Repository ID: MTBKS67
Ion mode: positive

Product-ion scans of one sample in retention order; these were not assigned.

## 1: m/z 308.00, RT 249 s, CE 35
peakList <- data.frame(mz = c(175.03, 180.19, 202.10, 208.14, 209.24, 238.08, 244.08, 245.15, 265.98, 279.98),
  int = c(0.08, 0.03, 0.29, 0.07, 0.10, 0.03, 0.92, 0.12, 0.50, 1.00))

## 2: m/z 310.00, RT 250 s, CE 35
peakList <- data.frame(mz = c(177.11, 202.08, 204.06, 209.13, 244.11, 245.38, 246.11, 247.17, 267.97, 282.05),
  int = c(0.05, 0.10, 0.21, 0.06, 0.32, 0.08, 0.60, 0.09, 0.50, 1.00))

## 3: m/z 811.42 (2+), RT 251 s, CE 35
peakList <- data.frame(mz = c(666.24, 679.90, 680.50, 722.49, 723.09, 736.77, 737.51, 788.29, 1164.45, 1165.52),
  int = c(0.16, 0.23, 0.44, 0.07, 0.13, 1.00, 0.18, 0.15, 0.12, 0.17))

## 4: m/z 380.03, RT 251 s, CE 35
peakList <- data.frame(mz = c(311.97),
  int = c(1.00))

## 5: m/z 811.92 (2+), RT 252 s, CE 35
peakList <- data.frame(mz = c(666.72, 680.27, 680.98, 723.53, 736.77, 737.48, 788.94, 794.16, 1165.49, 1166.51),
  int = c(0.15, 0.32, 0.36, 0.16, 0.40, 1.00, 0.24, 0.18, 0.14, 0.17))

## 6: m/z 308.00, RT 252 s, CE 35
peakList <- data.frame(mz = c(175.11, 180.02, 202.09, 208.10, 209.18, 244.02, 245.12, 265.97, 280.01),
  int = c(0.07, 0.04, 0.27, 0.08, 0.08, 0.84, 0.13, 0.46, 1.00))

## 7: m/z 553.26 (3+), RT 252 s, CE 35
peakList <- data.frame(mz = c(426.42, 453.02, 519.46, 533.75, 547.31, 621.99, 632.14, 668.41, 676.91, 690.61),
  int = c(0.30, 0.27, 0.26, 0.52, 0.27, 0.59, 0.41, 0.26, 0.55, 1.00))

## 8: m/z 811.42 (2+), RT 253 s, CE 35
peakList <- data.frame(mz = c(666.11, 680.23, 680.99, 722.73, 736.94, 788.49, 793.61, 1164.41, 1165.55, 1222.50),
  int = c(0.11, 0.34, 0.17, 0.09, 1.00, 0.19, 0.07, 0.05, 0.16, 0.07))

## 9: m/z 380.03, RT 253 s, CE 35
peakList <- data.frame(mz = c(311.95),
  int = c(1.00))

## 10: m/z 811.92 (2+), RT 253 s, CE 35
peakList <- data.frame(mz = c(666.76, 680.16, 680.94, 723.51, 736.88, 737.54, 788.91, 794.49, 1165.48, 1166.52),
  int = c(0.16, 0.30, 0.65, 0.15, 0.74, 1.00, 0.33, 0.11, 0.15, 0.22))

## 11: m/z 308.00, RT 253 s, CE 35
peakList <- data.frame(mz = c(175.11, 202.06, 208.10, 209.17, 238.10, 244.04, 245.14, 266.00, 280.01),
  int = c(0.10, 0.31, 0.09, 0.10, 0.03, 0.91, 0.12, 0.45, 1.00))

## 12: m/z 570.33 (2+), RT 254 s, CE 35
peakList <- data.frame(mz = c(483.00, 492.02, 505.99, 539.55, 541.51, 561.50),
  int = c(0.05, 0.06, 0.08, 0.07, 1.00, 0.12))

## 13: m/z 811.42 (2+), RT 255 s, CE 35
peakList <- data.frame(mz = c(666.24, 680.21, 680.96, 722.75, 736.74, 737.46, 788.45, 793.58, 1165.58, 1222.46),
  int = c(0.13, 0.49, 0.19, 0.18, 1.00, 0.39, 0.25, 0.12, 0.21, 0.10))

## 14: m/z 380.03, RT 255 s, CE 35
peakList <- data.frame(mz = c(311.95),
  int = c(1.00))

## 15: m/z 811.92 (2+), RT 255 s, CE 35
peakList <- data.frame(mz = c(666.90, 680.17, 680.91, 723.48, 736.69, 737.43, 788.90, 1165.56, 1166.58, 1223.53),
  int = c(0.15, 0.22, 0.39, 0.14, 0.37, 1.00, 0.23, 0.10, 0.15, 0.07))

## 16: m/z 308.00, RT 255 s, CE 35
peakList <- data.frame(mz = c(175.01, 180.16, 202.01, 208.07, 209.10, 244.07, 245.07, 265.94, 279.97),
  int = c(0.09, 0.03, 0.29, 0.08, 0.09, 0.85, 0.15, 0.49, 1.00))

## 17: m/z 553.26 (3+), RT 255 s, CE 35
peakList <- data.frame(mz = c(457.17, 541.82, 575.47, 621.98, 632.05, 637.04, 677.17, 690.51, 701.67, 733.09),
  int = c(0.21, 0.35, 0.39, 0.29, 0.54, 0.18, 0.22, 1.00, 0.17, 0.24))

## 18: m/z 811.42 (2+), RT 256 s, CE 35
peakList <- data.frame(mz = c(666.14, 679.83, 680.45, 722.76, 736.75, 737.42, 788.27, 1164.49, 1165.53, 1222.49),
  int = c(0.16, 0.14, 0.56, 0.10, 1.00, 0.25, 0.19, 0.10, 0.19, 0.10))

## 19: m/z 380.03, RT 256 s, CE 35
peakList <- data.frame(mz = c(311.94),
  int = c(1.00))

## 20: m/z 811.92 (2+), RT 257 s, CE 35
peakList <- data.frame(mz = c(666.20, 680.50, 681.42, 723.56, 736.67, 737.41, 788.83, 794.30, 1165.53, 1166.54),
  int = c(0.09, 0.54, 0.14, 0.13, 0.37, 1.00, 0.18, 0.13, 0.11, 0.17))

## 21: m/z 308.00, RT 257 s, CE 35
peakList <- data.frame(mz = c(175.08, 180.11, 202.05, 208.15, 209.26, 244.07, 245.05, 265.93, 280.00),
  int = c(0.08, 0.03, 0.28, 0.09, 0.08, 0.86, 0.12, 0.45, 1.00))

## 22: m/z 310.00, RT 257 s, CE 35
peakList <- data.frame(mz = c(176.95, 202.04, 203.98, 209.09, 244.11, 245.14, 246.08, 247.05, 267.99, 281.95),
  int = c(0.05, 0.08, 0.18, 0.06, 0.28, 0.09, 0.59, 0.08, 0.47, 1.00))

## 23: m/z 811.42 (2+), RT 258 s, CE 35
peakList <- data.frame(mz = c(666.23, 679.77, 680.47, 722.95, 736.79, 737.44, 788.48, 793.59, 1065.40, 1165.51),
  int = c(0.12, 0.12, 0.50, 0.15, 1.00, 0.37, 0.24, 0.15, 0.09, 0.22))

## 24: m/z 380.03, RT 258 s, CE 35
peakList <- data.frame(mz = c(311.88),
  int = c(1.00))

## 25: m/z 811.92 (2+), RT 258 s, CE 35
peakList <- data.frame(mz = c(666.70, 680.17, 680.91, 723.48, 736.80, 737.52, 788.94, 794.48, 1165.53, 1166.52),
  int = c(0.18, 0.28, 0.57, 0.16, 0.61, 1.00, 0.28, 0.08, 0.15, 0.15))

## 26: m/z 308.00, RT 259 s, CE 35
peakList <- data.frame(mz = c(174.99, 202.12, 208.06, 209.21, 237.97, 244.04, 245.15, 265.92, 280.01),
  int = c(0.06, 0.27, 0.08, 0.09, 0.03, 0.90, 0.14, 0.52, 1.00))

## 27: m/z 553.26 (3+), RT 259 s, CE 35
peakList <- data.frame(mz = c(466.43, 541.85, 547.35, 575.50, 631.91, 676.68, 690.48, 691.46, 701.50, 733.11),
  int = c(0.12, 0.19, 0.12, 0.17, 0.30, 0.17, 1.00, 0.18, 0.12, 0.28))

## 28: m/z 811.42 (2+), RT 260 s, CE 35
peakList <- data.frame(mz = c(666.24, 680.18, 680.95, 722.98, 736.69, 737.42, 788.66, 793.62, 1165.55, 1222.49),
  int = c(0.15, 0.48, 0.18, 0.18, 1.00, 0.36, 0.25, 0.11, 0.20, 0.10))

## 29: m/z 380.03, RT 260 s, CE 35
peakList <- data.frame(mz = c(311.90),
  int = c(1.00))

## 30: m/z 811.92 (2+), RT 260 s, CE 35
peakList <- data.frame(mz = c(667.00, 680.13, 680.92, 723.68, 736.65, 737.45, 788.92, 794.12, 1165.57, 1166.53),
  int = c(0.14, 0.25, 0.46, 0.13, 0.30, 1.00, 0.28, 0.13, 0.11, 0.17))

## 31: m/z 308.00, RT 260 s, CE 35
peakList <- data.frame(mz = c(175.16, 180.12, 202.06, 208.09, 209.17, 223.08, 244.06, 245.07, 266.02, 280.09),
  int = c(0.08, 0.03, 0.26, 0.07, 0.11, 0.04, 0.85, 0.10, 0.59, 1.00))

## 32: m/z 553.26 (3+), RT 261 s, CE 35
peakList <- data.frame(mz = c(473.67, 482.14, 533.62, 538.53, 632.19, 668.24, 690.32, 691.15, 701.62, 733.31),
  int = c(0.29, 0.29, 0.26, 0.40, 0.32, 0.37, 1.00, 0.43, 0.28, 0.52))

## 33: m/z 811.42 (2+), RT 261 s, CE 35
peakList <- data.frame(mz = c(666.54, 679.81, 680.49, 722.97, 736.79, 737.46, 788.46, 793.99, 1165.45, 1166.53),
  int = c(0.12, 0.14, 0.63, 0.18, 1.00, 0.27, 0.23, 0.10, 0.21, 0.09))

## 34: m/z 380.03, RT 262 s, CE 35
peakList <- data.frame(mz = c(311.94),
  int = c(1.00))

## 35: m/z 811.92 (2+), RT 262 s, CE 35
peakList <- data.frame(mz = c(666.88, 680.13, 680.95, 723.52, 728.50, 736.57, 737.45, 788.82, 1165.60, 1166.57),
  int = c(0.11, 0.21, 0.41, 0.14, 0.08, 0.29, 1.00, 0.19, 0.13, 0.15))

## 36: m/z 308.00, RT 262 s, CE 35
peakList <- data.frame(mz = c(175.04, 201.99, 208.21, 209.17, 244.04, 245.16, 265.91, 280.01),
  int = c(0.08, 0.29, 0.08, 0.09, 1.00, 0.13, 0.53, 0.98))

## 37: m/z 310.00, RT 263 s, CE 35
peakList <- data.frame(mz = c(177.11, 202.05, 204.12, 208.12, 209.13, 244.08, 246.07, 247.15, 267.96, 282.00),
  int = c(0.07, 0.10, 0.19, 0.05, 0.06, 0.33, 0.65, 0.10, 0.55, 1.00))

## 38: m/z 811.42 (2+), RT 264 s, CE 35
peakList <- data.frame(mz = c(666.19, 680.35, 722.73, 736.71, 737.57, 788.31, 1066.46, 1164.61, 1165.52, 1222.56),
  int = c(0.15, 0.63, 0.15, 1.00, 0.30, 0.18, 0.08, 0.14, 0.15, 0.07))

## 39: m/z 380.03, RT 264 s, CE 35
peakList <- data.frame(mz = c(311.95),
  int = c(1.00))

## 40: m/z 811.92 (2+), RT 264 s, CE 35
peakList <- data.frame(mz = c(666.81, 680.28, 681.02, 723.21, 737.12, 737.90, 788.94, 794.45, 1165.50, 1166.49),
  int = c(0.14, 0.29, 0.35, 0.15, 1.00, 0.25, 0.19, 0.09, 0.07, 0.14))

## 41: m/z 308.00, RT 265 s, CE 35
peakList <- data.frame(mz = c(175.02, 180.15, 201.97, 208.12, 209.13, 238.15, 244.06, 245.08, 265.98, 280.00),
  int = c(0.10, 0.04, 0.28, 0.08, 0.11, 0.03, 0.99, 0.13, 0.54, 1.00))

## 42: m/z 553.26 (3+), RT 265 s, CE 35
peakList <- data.frame(mz = c(533.45, 541.68, 575.18, 575.88, 621.95, 631.92, 676.28, 690.57, 701.41, 733.15),
  int = c(0.66, 0.27, 0.26, 0.36, 0.27, 0.73, 0.29, 1.00, 0.29, 0.36))

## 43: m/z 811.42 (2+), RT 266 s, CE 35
peakList <- data.frame(mz = c(666.25, 680.19, 680.94, 722.81, 736.87, 788.50, 793.60, 1066.42, 1164.65, 1165.55),
  int = c(0.14, 0.42, 0.10, 0.14, 1.00, 0.16, 0.11, 0.07, 0.09, 0.12))

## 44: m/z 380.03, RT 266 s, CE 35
peakList <- data.frame(mz = c(310.16, 311.20, 312.02),
  int = c(0.07, 0.29, 1.00))

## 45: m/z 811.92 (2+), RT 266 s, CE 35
peakList <- data.frame(mz = c(666.83, 680.35, 681.04, 723.25, 736.81, 737.48, 788.83, 794.05, 1165.51, 1166.58),
  int = c(0.10, 0.43, 0.44, 0.19, 0.59, 1.00, 0.16, 0.13, 0.14, 0.15))

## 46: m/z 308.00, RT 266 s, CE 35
peakList <- data.frame(mz = c(175.13, 180.16, 202.11, 208.13, 209.16, 223.08, 244.07, 245.06, 265.94, 280.02),
  int = c(0.09, 0.04, 0.31, 0.09, 0.09, 0.03, 0.94, 0.13, 0.44, 1.00))

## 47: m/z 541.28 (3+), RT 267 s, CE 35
peakList <- data.frame(mz = c(491.30, 497.75, 509.64, 525.66, 679.92, 736.47),
  int = c(0.10, 0.05, 0.08, 0.05, 0.05, 1.00))

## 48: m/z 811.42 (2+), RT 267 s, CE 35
peakList <- data.frame(mz = c(666.14, 679.83, 680.48, 722.62, 736.30, 736.98, 788.09, 793.24, 1164.43, 1165.54),
  int = c(0.26, 0.42, 0.49, 0.20, 0.83, 1.00, 0.26, 0.11, 0.21, 0.19))

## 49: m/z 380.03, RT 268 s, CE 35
peakList <- data.frame(mz = c(311.97),
  int = c(1.00))

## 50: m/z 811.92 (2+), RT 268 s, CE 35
peakList <- data.frame(mz = c(666.68, 680.16, 680.95, 723.17, 736.59, 737.45, 788.78, 794.10, 1165.55, 1166.58),
  int = c(0.13, 0.24, 0.53, 0.13, 0.34, 1.00, 0.16, 0.11, 0.10, 0.16))

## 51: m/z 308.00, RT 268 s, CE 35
peakList <- data.frame(mz = c(175.12, 202.04, 208.12, 209.06, 223.03, 244.10, 245.09, 265.94, 280.03),
  int = c(0.09, 0.28, 0.05, 0.09, 0.03, 0.84, 0.13, 0.44, 1.00))

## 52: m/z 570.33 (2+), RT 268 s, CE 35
peakList <- data.frame(mz = c(483.08, 491.93, 505.96, 539.36, 541.50, 561.51),
  int = c(0.05, 0.06, 0.06, 0.05, 1.00, 0.12))

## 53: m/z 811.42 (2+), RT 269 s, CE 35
peakList <- data.frame(mz = c(666.49, 680.23, 680.94, 722.97, 736.75, 737.42, 788.45, 793.62, 1165.50, 1222.50),
  int = c(0.14, 0.44, 0.24, 0.19, 1.00, 0.28, 0.22, 0.09, 0.22, 0.09))

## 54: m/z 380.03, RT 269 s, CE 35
peakList <- data.frame(mz = c(311.91),
  int = c(1.00))

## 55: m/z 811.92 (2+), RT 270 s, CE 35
peakList <- data.frame(mz = c(666.39, 680.25, 680.93, 723.41, 737.17, 738.07, 788.98, 794.40, 1165.52, 1166.52),
  int = c(0.07, 0.23, 0.33, 0.13, 1.00, 0.15, 0.24, 0.10, 0.08, 0.17))

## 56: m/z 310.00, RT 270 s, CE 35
peakList <- data.frame(mz = c(202.01, 204.04, 208.15, 209.23, 244.05, 245.09, 246.06, 247.13, 267.93, 282.01),
  int = c(0.08, 0.18, 0.04, 0.05, 0.30, 0.06, 0.53, 0.07, 0.47, 1.00))

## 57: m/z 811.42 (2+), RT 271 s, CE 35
peakList <- data.frame(mz = c(666.37, 680.45, 722.85, 736.80, 737.45, 788.47, 793.95, 1066.45, 1164.66, 1165.54),
  int = c(0.23, 0.67, 0.11, 1.00, 0.29, 0.25, 0.07, 0.09, 0.11, 0.16))

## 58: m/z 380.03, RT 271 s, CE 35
peakList <- data.frame(mz = c(311.91),
  int = c(1.00))

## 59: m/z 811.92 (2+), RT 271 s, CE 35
peakList <- data.frame(mz = c(666.94, 680.52, 681.38, 723.31, 736.65, 737.43, 789.19, 794.31, 1165.49, 1166.52),
  int = c(0.10, 0.63, 0.20, 0.12, 0.34, 1.00, 0.30, 0.09, 0.11, 0.14))

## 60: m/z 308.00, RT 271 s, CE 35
peakList <- data.frame(mz = c(175.03, 180.15, 202.11, 208.08, 209.22, 237.99, 244.10, 245.17, 265.96, 279.96),
  int = c(0.09, 0.03, 0.26, 0.07, 0.08, 0.03, 0.92, 0.14, 0.50, 1.00))

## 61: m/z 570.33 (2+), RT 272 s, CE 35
peakList <- data.frame(mz = c(483.13, 491.79, 506.00, 539.56, 541.51, 561.55),
  int = c(0.06, 0.03, 0.07, 0.07, 1.00, 0.12))

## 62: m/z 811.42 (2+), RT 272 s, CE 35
peakList <- data.frame(mz = c(666.48, 680.17, 680.97, 722.92, 728.14, 736.74, 737.46, 788.42, 1165.56, 1222.47),
  int = c(0.21, 0.58, 0.22, 0.19, 0.09, 1.00, 0.28, 0.24, 0.19, 0.09))

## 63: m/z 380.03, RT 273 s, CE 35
peakList <- data.frame(mz = c(311.91),
  int = c(1.00))

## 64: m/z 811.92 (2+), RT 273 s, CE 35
peakList <- data.frame(mz = c(666.28, 667.05, 680.54, 681.41, 723.51, 736.67, 737.44, 788.80, 1165.55, 1166.49),
  int = c(0.11, 0.11, 0.63, 0.11, 0.16, 0.34, 1.00, 0.21, 0.11, 0.16))

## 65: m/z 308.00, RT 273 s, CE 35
peakList <- data.frame(mz = c(175.02, 180.18, 202.13, 208.07, 209.10, 244.08, 245.03, 265.96, 279.99),
  int = c(0.09, 0.03, 0.28, 0.07, 0.08, 0.85, 0.13, 0.45, 1.00))

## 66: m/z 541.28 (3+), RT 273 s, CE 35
peakList <- data.frame(mz = c(482.22, 491.38, 497.89, 509.47, 510.08, 525.86, 582.89, 679.76, 736.47, 737.44),
  int = c(0.03, 0.12, 0.05, 0.03, 0.05, 0.08, 0.04, 0.04, 1.00, 0.08))

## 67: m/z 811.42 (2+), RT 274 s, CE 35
peakList <- data.frame(mz = c(666.23, 680.20, 681.01, 722.68, 736.71, 737.41, 788.52, 1066.51, 1164.75, 1165.57),
  int = c(0.14, 0.61, 0.19, 0.15, 1.00, 0.39, 0.21, 0.11, 0.13, 0.16))

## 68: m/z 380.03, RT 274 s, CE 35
peakList <- data.frame(mz = c(311.90),
  int = c(1.00))

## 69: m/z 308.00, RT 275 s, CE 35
peakList <- data.frame(mz = c(175.11, 201.98, 208.13, 209.20, 216.18, 223.11, 244.03, 245.06, 265.98, 280.01),
  int = c(0.05, 0.26, 0.09, 0.10, 0.03, 0.03, 0.83, 0.09, 0.47, 1.00))

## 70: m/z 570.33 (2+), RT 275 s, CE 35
peakList <- data.frame(mz = c(408.45, 483.00, 491.80, 506.01, 539.58, 541.53, 542.36, 561.55),
  int = c(0.03, 0.04, 0.03, 0.08, 0.06, 1.00, 0.09, 0.12))

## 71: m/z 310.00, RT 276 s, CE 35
peakList <- data.frame(mz = c(177.10, 202.14, 204.08, 209.04, 244.10, 245.28, 246.08, 247.11, 268.02, 281.98),
  int = c(0.05, 0.08, 0.18, 0.05, 0.29, 0.06, 0.65, 0.06, 0.53, 1.00))

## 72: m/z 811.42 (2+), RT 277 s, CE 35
peakList <- data.frame(mz = c(666.23, 679.80, 680.45, 722.72, 736.91, 788.50, 793.72, 1164.47, 1165.46, 1222.50),
  int = c(0.11, 0.06, 0.42, 0.10, 1.00, 0.18, 0.08, 0.05, 0.15, 0.06))

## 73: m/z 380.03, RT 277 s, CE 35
peakList <- data.frame(mz = c(311.93),
  int = c(1.00))

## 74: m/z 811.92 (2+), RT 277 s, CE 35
peakList <- data.frame(mz = c(666.65, 680.21, 680.95, 723.25, 736.92, 737.55, 788.85, 794.11, 1165.46, 1166.46),
  int = c(0.19, 0.30, 0.65, 0.16, 0.75, 1.00, 0.32, 0.20, 0.18, 0.25))

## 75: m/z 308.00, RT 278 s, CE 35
peakList <- data.frame(mz = c(175.11, 180.17, 202.06, 208.16, 209.21, 238.11, 244.04, 245.06, 265.93, 280.03),
  int = c(0.08, 0.04, 0.27, 0.08, 0.07, 0.03, 0.85, 0.11, 0.46, 1.00))

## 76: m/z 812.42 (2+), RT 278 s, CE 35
peakList <- data.frame(mz = c(667.47, 680.52, 681.41, 723.91, 736.79, 737.71, 738.44, 789.37, 1166.50, 1167.53),
  int = c(0.10, 0.36, 0.33, 0.14, 0.29, 1.00, 0.18, 0.21, 0.10, 0.10))

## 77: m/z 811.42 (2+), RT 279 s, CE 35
peakList <- data.frame(mz = c(666.55, 680.18, 680.96, 722.98, 736.68, 737.44, 788.47, 793.59, 1164.51, 1165.51),
  int = c(0.10, 0.58, 0.14, 0.13, 1.00, 0.25, 0.18, 0.10, 0.13, 0.15))

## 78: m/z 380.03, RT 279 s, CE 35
peakList <- data.frame(mz = c(311.24, 311.97),
  int = c(0.11, 1.00))

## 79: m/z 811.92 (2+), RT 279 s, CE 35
peakList <- data.frame(mz = c(666.95, 680.20, 680.93, 723.50, 736.67, 737.42, 788.99, 794.52, 1165.50, 1166.52),
  int = c(0.12, 0.25, 0.43, 0.14, 0.34, 1.00, 0.22, 0.09, 0.11, 0.13))

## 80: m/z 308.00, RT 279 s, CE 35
peakList <- data.frame(mz = c(175.02, 180.25, 202.07, 208.19, 209.21, 238.07, 244.09, 245.17, 266.03, 280.00),
  int = c(0.08, 0.03, 0.31, 0.07, 0.08, 0.04, 0.85, 0.13, 0.54, 1.00))

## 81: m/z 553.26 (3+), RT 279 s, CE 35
peakList <- data.frame(mz = c(468.07, 538.42, 541.75, 575.46, 621.95, 631.69, 676.47, 681.69, 690.47, 701.46),
  int = c(0.18, 0.18, 0.44, 0.39, 0.30, 0.26, 0.30, 0.18, 1.00, 0.24))

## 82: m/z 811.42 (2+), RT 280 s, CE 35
peakList <- data.frame(mz = c(666.24, 680.23, 680.93, 723.06, 736.75, 737.55, 788.53, 794.06, 1164.75, 1165.61),
  int = c(0.14, 0.48, 0.16, 0.12, 1.00, 0.32, 0.21, 0.09, 0.12, 0.19))

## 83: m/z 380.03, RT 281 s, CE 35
peakList <- data.frame(mz = c(311.85),
  int = c(1.00))

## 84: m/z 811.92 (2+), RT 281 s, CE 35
peakList <- data.frame(mz = c(666.80, 680.33, 680.99, 723.25, 736.79, 737.49, 788.83, 1165.52, 1166.52, 1223.49),
  int = c(0.13, 0.33, 0.46, 0.17, 0.56, 1.00, 0.23, 0.12, 0.20, 0.08))

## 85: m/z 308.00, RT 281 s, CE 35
peakList <- data.frame(mz = c(175.07, 180.07, 202.08, 208.07, 209.16, 222.99, 244.06, 245.06, 266.02, 280.02),
  int = c(0.10, 0.04, 0.29, 0.09, 0.11, 0.03, 0.91, 0.12, 0.59, 1.00))

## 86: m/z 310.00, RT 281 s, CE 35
peakList <- data.frame(mz = c(202.09, 204.03, 208.12, 209.18, 244.12, 245.17, 246.06, 247.03, 267.99, 282.01),
  int = c(0.10, 0.19, 0.05, 0.06, 0.27, 0.08, 0.58, 0.09, 0.53, 1.00))

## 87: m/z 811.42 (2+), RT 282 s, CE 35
peakList <- data.frame(mz = c(666.12, 680.09, 680.94, 722.99, 736.59, 737.42, 787.80, 788.55, 1164.50, 1165.53),
  int = c(0.13, 0.56, 0.09, 0.09, 1.00, 0.17, 0.10, 0.12, 0.14, 0.11))

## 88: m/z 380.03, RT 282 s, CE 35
peakList <- data.frame(mz = c(311.92),
  int = c(1.00))

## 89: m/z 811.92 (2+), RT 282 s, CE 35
peakList <- data.frame(mz = c(666.97, 680.16, 680.93, 723.31, 736.68, 737.46, 788.78, 794.05, 1165.54, 1166.50),
  int = c(0.10, 0.25, 0.43, 0.10, 0.35, 1.00, 0.18, 0.09, 0.13, 0.15))

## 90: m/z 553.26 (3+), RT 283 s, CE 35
peakList <- data.frame(mz = c(541.78, 575.48, 621.95, 631.82, 632.54, 676.55, 690.23, 690.87, 701.57, 733.16),
  int = c(0.49, 0.67, 0.40, 0.54, 0.40, 0.54, 1.00, 0.79, 0.38, 0.46))

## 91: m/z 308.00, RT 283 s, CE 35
peakList <- data.frame(mz = c(175.01, 180.21, 202.11, 208.10, 209.21, 238.04, 244.06, 245.05, 265.93, 279.96),
  int = c(0.09, 0.04, 0.25, 0.09, 0.08, 0.03, 0.87, 0.13, 0.50, 1.00))

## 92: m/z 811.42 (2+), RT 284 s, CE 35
peakList <- data.frame(mz = c(666.23, 680.18, 680.94, 722.88, 727.99, 736.75, 737.49, 788.51, 793.72, 1165.62),
  int = c(0.22, 0.46, 0.18, 0.13, 0.09, 1.00, 0.30, 0.23, 0.10, 0.19))

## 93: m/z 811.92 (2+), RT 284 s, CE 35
peakList <- data.frame(mz = c(667.05, 680.65, 681.31, 723.58, 736.63, 737.29, 737.90, 788.80, 794.10, 1166.53),
  int = c(0.21, 0.59, 0.15, 0.18, 0.55, 1.00, 0.44, 0.27, 0.19, 0.20))

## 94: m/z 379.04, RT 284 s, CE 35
peakList <- data.frame(mz = c(309.97, 310.95),
  int = c(0.32, 1.00))

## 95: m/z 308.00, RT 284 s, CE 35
peakList <- data.frame(mz = c(175.15, 180.16, 201.98, 208.14, 209.18, 238.11, 244.06, 245.13, 265.91, 280.07),
  int = c(0.10, 0.04, 0.30, 0.06, 0.08, 0.04, 0.98, 0.14, 0.49, 1.00))

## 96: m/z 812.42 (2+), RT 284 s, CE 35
peakList <- data.frame(mz = c(667.14, 680.54, 681.37, 723.92, 736.96, 737.81, 738.47, 789.45, 794.65, 1166.55),
  int = c(0.14, 0.39, 0.39, 0.14, 0.49, 1.00, 0.13, 0.32, 0.15, 0.13))

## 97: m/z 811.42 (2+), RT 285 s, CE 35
peakList <- data.frame(mz = c(666.10, 680.09, 680.88, 723.00, 736.60, 737.42, 788.13, 793.16, 1164.58, 1165.53),
  int = c(0.16, 0.54, 0.09, 0.08, 1.00, 0.14, 0.19, 0.08, 0.16, 0.12))

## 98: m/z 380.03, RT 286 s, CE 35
peakList <- data.frame(mz = c(311.89),
  int = c(1.00))

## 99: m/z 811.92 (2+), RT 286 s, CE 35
peakList <- data.frame(mz = c(666.65, 680.16, 680.80, 723.42, 736.69, 737.31, 737.92, 788.97, 1165.63, 1166.58),
  int = c(0.21, 0.32, 0.37, 0.14, 0.38, 1.00, 0.25, 0.31, 0.18, 0.20))

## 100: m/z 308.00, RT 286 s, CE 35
peakList <- data.frame(mz = c(175.11, 180.08, 202.01, 208.08, 209.19, 237.94, 244.10, 245.19, 266.06, 280.09),
  int = c(0.10, 0.04, 0.28, 0.07, 0.09, 0.03, 0.98, 0.14, 0.50, 1.00))

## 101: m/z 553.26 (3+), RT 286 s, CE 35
peakList <- data.frame(mz = c(533.69, 538.67, 541.74, 575.24, 621.88, 631.70, 632.66, 676.27, 677.16, 690.44),
  int = c(0.25, 0.33, 0.36, 0.27, 0.22, 0.36, 0.24, 0.19, 0.24, 1.00))

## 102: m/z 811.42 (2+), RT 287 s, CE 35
peakList <- data.frame(mz = c(666.46, 680.42, 722.77, 736.91, 788.36, 788.98, 793.62, 1066.45, 1164.57, 1165.52),
  int = c(0.18, 0.53, 0.08, 1.00, 0.14, 0.11, 0.09, 0.07, 0.07, 0.15))

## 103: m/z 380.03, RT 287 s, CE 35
peakList <- data.frame(mz = c(311.87),
  int = c(1.00))

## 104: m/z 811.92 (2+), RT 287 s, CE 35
peakList <- data.frame(mz = c(666.71, 680.14, 680.91, 723.35, 736.79, 737.49, 788.95, 794.04, 1165.53, 1166.53),
  int = c(0.13, 0.20, 0.50, 0.13, 0.48, 1.00, 0.25, 0.09, 0.11, 0.14))

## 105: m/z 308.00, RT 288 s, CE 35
peakList <- data.frame(mz = c(174.98, 180.18, 202.01, 208.12, 209.20, 244.05, 245.12, 265.93, 279.99),
  int = c(0.10, 0.04, 0.31, 0.09, 0.08, 0.95, 0.13, 0.52, 1.00))

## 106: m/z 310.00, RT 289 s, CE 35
peakList <- data.frame(mz = c(177.04, 202.08, 203.98, 209.14, 244.14, 245.14, 246.03, 247.12, 267.93, 282.08),
  int = c(0.06, 0.09, 0.18, 0.06, 0.27, 0.05, 0.56, 0.07, 0.47, 1.00))

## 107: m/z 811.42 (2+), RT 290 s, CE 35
peakList <- data.frame(mz = c(666.35, 680.21, 680.95, 722.99, 736.78, 737.45, 788.45, 1164.65, 1165.53, 1222.50),
  int = c(0.11, 0.56, 0.16, 0.16, 1.00, 0.36, 0.22, 0.09, 0.19, 0.09))

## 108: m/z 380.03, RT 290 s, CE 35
peakList <- data.frame(mz = c(311.89),
  int = c(1.00))

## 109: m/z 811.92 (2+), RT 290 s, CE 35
peakList <- data.frame(mz = c(667.03, 679.94, 680.68, 681.43, 723.20, 736.70, 737.46, 788.78, 794.13, 1166.56),
  int = c(0.10, 0.12, 0.46, 0.11, 0.17, 0.30, 1.00, 0.20, 0.10, 0.15))

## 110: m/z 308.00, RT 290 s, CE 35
peakList <- data.frame(mz = c(175.15, 180.13, 202.00, 208.13, 209.10, 244.06, 245.04, 265.94, 280.03),
  int = c(0.08, 0.04, 0.29, 0.08, 0.09, 0.87, 0.13, 0.41, 1.00))

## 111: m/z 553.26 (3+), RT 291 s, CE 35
peakList <- data.frame(mz = c(541.78, 575.49, 621.96, 631.78, 632.44, 676.52, 690.30, 691.08, 733.09, 747.16),
  int = c(0.83, 0.56, 0.42, 0.55, 0.29, 0.51, 0.63, 1.00, 0.40, 0.28))

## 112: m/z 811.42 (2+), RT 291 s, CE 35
peakList <- data.frame(mz = c(666.16, 680.19, 680.91, 722.74, 723.36, 736.91, 788.37, 1066.54, 1164.43, 1165.52),
  int = c(0.15, 0.34, 0.15, 0.12, 0.08, 1.00, 0.11, 0.07, 0.07, 0.12))

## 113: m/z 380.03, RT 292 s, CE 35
peakList <- data.frame(mz = c(311.94),
  int = c(1.00))

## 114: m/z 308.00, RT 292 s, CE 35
peakList <- data.frame(mz = c(174.98, 180.07, 202.03, 208.08, 209.17, 216.15, 244.10, 245.16, 266.03, 280.07),
  int = c(0.07, 0.04, 0.31, 0.10, 0.09, 0.03, 0.85, 0.15, 0.49, 1.00))

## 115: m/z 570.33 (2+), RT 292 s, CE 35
peakList <- data.frame(mz = c(482.99, 491.98, 505.96, 539.27, 541.49, 561.51),
  int = c(0.06, 0.06, 0.09, 0.04, 1.00, 0.15))

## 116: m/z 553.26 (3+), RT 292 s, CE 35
peakList <- data.frame(mz = c(426.01, 541.56, 542.24, 547.50, 575.24, 631.78, 632.66, 676.56, 690.63, 691.35),
  int = c(0.34, 0.34, 0.39, 0.37, 0.73, 0.66, 0.38, 0.39, 1.00, 0.34))

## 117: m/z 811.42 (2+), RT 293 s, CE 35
peakList <- data.frame(mz = c(666.10, 680.11, 680.92, 722.62, 736.30, 737.00, 788.18, 793.49, 1164.50, 1165.61),
  int = c(0.16, 0.63, 0.12, 0.15, 0.61, 1.00, 0.19, 0.10, 0.19, 0.18))

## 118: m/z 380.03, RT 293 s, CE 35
peakList <- data.frame(mz = c(311.91),
  int = c(1.00))
